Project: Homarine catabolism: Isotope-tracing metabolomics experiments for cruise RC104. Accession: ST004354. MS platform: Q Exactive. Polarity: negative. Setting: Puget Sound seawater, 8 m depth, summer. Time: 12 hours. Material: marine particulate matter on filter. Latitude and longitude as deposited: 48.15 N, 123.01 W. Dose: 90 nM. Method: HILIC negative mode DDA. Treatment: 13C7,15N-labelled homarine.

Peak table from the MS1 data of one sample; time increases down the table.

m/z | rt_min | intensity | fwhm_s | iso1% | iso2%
183.0669 | 15.31 | 1.6e4 | 34 | - | -
178.9294 | 15.31 | 1.4e4 | 15 | - | -
160.0620 | 15.31 | 1.4e4 | 17 | - | -
84.0272 | 15.31 | 1.3e4 | 9 | - | -
131.0352 | 15.35 | 6.3e4 | 11 | - | -
176.9318 | 15.35 | 5.7e4 | 64 | - | -
61.0362 | 15.35 | 2.7e4 | 14 | - | -
121.0283 | 15.38 | 3.2e4 | 7 | - | -
294.8488 | 15.38 | 2.8e4 | 28 | - | -
278.8714 | 15.38 | 1.6e4 | 34 | - | -
158.9337 | 15.40 | 7.0e4 | 61 | - | -
137.9398 | 15.41 | 1.9e4 | 13 | - | -
212.1234 | 15.41 | 1.6e4 | 13 | - | -
242.9042 | 15.46 | 2.1e4 | 58 | - | -
284.8762 | 15.46 | 1.6e4 | 47 | - | -
174.9078 | 15.46 | 1.3e4 | 53 | - | -
61.1148 | 15.48 | 6.2e4 | 12 | - | -
211.2803 | 15.48 | 4.2e4 | 11 | - | -
358.8292 | 15.53 | 2.3e4 | 49 | - | -
174.0665 | 15.53 | 1.5e4 | 29 | - | -
123.9009 | 15.55 | 3.9e4 | 89 | - | -
292.8576 | 15.57 | 3.9e4 | 70 | - | -
157.0108 | 15.57 | 1.6e4 | 16 | - | -
177.9326 | 15.57 | 1.3e4 | 19 | - | -
145.0510 | 15.59 | 1.1e5 | 24 | - | -
131.0352 | 15.59 | 5.4e4 | 13 | - | -
61.0163 | 15.59 | 3.0e4 | 5 | - | -
194.9052 | 15.59 | 1.7e4 | 70 | - | -
250.9006 | 15.61 | 2.0e4 | 33 | - | -
63.9913 | 15.61 | 1.7e4 | 46 | - | -
107.0368 | 15.61 | 1.5e4 | 38 | - | -
194.9299 | 15.61 | 1.3e4 | 33 | - | -
191.0567 | 15.66 | 1.5e4 | 38 | - | -
212.1328 | 15.71 | 3.1e4 | 17 | - | -
96.9105 | 15.71 | 1.6e4 | 83 | - | -
211.2800 | 15.73 | 3.5e4 | 11 | - | -
121.0283 | 15.75 | 3.1e4 | 20 | - | -
312.8607 | 15.75 | 1.8e4 | 37 | - | -
386.0334 | 15.77 | 2.2e4 | 15 | - | -
258.8818 | 15.79 | 4.5e4 | 62 | - | -
224.9060 | 15.79 | 2.4e4 | 72 | - | -
259.8785 | 15.81 | 1.6e4 | 41 | - | -
95.9789 | 15.83 | 5.4e4 | 415 | - | -
121.0283 | 15.83 | 2.5e4 | 7 | - | -
276.8799 | 15.86 | 2.4e4 | 65 | - | -
61.0005 | 15.88 | 1.1e5 | 13 | - | -
270.8757 | 15.88 | 1.6e4 | 33 | - | -
212.1227 | 15.88 | 1.5e4 | 22 | - | -
162.9591 | 15.90 | 2.6e4 | 31 | - | -
67.0289 | 15.90 | 2.0e4 | 17 | - | -
152.9262 | 15.90 | 1.7e4 | 80 | - | -
212.0258 | 15.93 | 1.8e4 | 59 | 66 | -
121.0282 | 15.94 | 2.4e4 | 5 | - | -
267.8675 | 15.94 | 1.4e4 | 15 | - | -
66.0085 | 15.96 | 4.6e4 | 15 | - | -
164.0457 | 15.96 | 3.0e4 | 9 | - | -
215.0822 | 15.96 | 1.6e4 | 82 | - | -
61.0007 | 15.98 | 1.2e5 | 9 | - | -
131.0352 | 15.98 | 8.7e4 | 10 | - | -
212.0188 | 15.98 | 3.2e4 | 9 | - | -
228.0885 | 15.98 | 2.1e4 | 13 | - | -
193.0726 | 15.98 | 1.9e4 | 9 | - | -
135.0666 | 15.98 | 1.9e4 | 12 | - | -
137.0458 | 15.98 | 1.8e4 | 67 | - | -
200.0571 | 15.98 | 1.8e4 | 16 | - | -
345.8463 | 15.98 | 1.6e4 | 8 | - | -
185.0826 | 15.98 | 1.5e4 | 27 | - | -
61.0168 | 16.00 | 2.5e4 | 13 | - | -
108.0555 | 16.05 | 3.2e4 | 15 | - | -
110.0235 | 16.05 | 2.6e4 | 16 | - | -
200.0935 | 16.05 | 1.7e4 | 33 | - | -
61.0361 | 16.08 | 2.9e4 | 25 | - | -
119.0603 | 16.08 | 2.0e4 | 26 | - | -
174.0777 | 16.08 | 1.6e4 | 30 | - | -
172.9571 | 16.10 | 1.5e4 | 50 | - | -
61.0008 | 16.14 | 1.0e5 | 8 | - | -
61.1148 | 16.14 | 6.9e4 | 21 | - | -
211.2803 | 16.14 | 4.2e4 | 21 | - | -
121.0283 | 16.14 | 2.7e4 | 15 | - | -
191.0933 | 16.16 | 1.8e4 | 20 | - | -
144.0557 | 16.18 | 4.3e4 | 19 | - | -
173.0825 | 16.18 | 2.8e4 | 16 | - | -
190.0727 | 16.18 | 2.4e4 | 14 | - | -
156.0558 | 16.18 | 2.0e4 | 49 | - | -
235.9043 | 16.18 | 1.9e4 | 20 | - | -
94.9125 | 16.18 | 1.8e4 | 25 | - | -
132.0192 | 16.18 | 1.7e4 | 54 | - | -
146.0543 | 16.18 | 1.6e4 | 12 | - | -
286.8886 | 16.18 | 1.5e4 | 12 | - | -
161.0460 | 16.21 | 3.2e4 | 18 | - | -
135.0553 | 16.21 | 3.1e4 | 18 | - | -
139.0502 | 16.21 | 2.6e4 | 14 | - | -
174.0665 | 16.21 | 2.1e4 | 17 | - | -
158.0463 | 16.21 | 2.0e4 | 17 | - | -
176.0458 | 16.21 | 1.7e4 | 33 | - | -
92.0322 | 16.21 | 1.5e4 | 30 | - | -
225.0889 | 16.21 | 1.5e4 | 16 | - | -
151.0616 | 16.21 | 1.5e4 | 35 | - | -
147.0302 | 16.21 | 1.5e4 | 60 | - | -
142.0400 | 16.21 | 1.4e4 | 42 | - | -
